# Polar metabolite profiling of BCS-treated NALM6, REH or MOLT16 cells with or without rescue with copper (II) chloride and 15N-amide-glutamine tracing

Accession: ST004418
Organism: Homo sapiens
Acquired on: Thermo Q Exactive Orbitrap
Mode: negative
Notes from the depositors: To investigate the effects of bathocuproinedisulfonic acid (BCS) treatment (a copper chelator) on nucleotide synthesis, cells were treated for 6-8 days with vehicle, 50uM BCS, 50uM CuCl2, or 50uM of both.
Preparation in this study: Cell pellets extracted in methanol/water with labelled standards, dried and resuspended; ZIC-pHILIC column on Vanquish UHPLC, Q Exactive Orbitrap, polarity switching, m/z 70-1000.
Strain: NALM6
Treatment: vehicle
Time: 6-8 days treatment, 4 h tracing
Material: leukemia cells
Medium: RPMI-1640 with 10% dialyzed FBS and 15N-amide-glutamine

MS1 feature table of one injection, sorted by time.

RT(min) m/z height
6.71 88.107 3.8e5
6.74 246.006 1.4e5
6.76 183.001 2.6e5
6.76 123.996 2.5e5
6.76 154.996 1.6e5
6.76 605.003 1.5e5
6.76 88.107 1.4e5
6.76 80.965 1.2e5
6.78 395.181 4.9e5
6.78 257.872 4.7e5
6.78 395.946 3.8e5
6.79 812.921 1.7e6
6.79 394.916 2.8e5
6.79 123.010 2.7e5
6.79 84.332 1.8e5
6.79 306.842 1.8e5
6.79 228.008 1.6e5
6.79 144.032 1.4e5
6.81 258.090 3.6e5
6.81 595.982 2.0e5
6.81 382.982 2.0e5
6.81 214.010 1.9e5
6.81 135.022 1.7e5
6.81 426.953 1.2e5
6.84 99.009 1.6e6
6.84 135.032 1.3e6
6.84 307.004 3.9e5
6.84 122.026 3.8e5
6.84 395.015 3.0e5
6.84 234.034 2.5e5
6.84 472.943 2.1e5
6.84 199.992 1.9e5
6.84 167.989 1.9e5
6.84 153.947 1.8e5
6.84 343.968 1.3e5
6.84 627.947 1.2e5
6.85 277.990 3.7e5
6.85 396.173 2.1e5
6.86 277.009 7.7e5
6.86 584.977 6.5e5
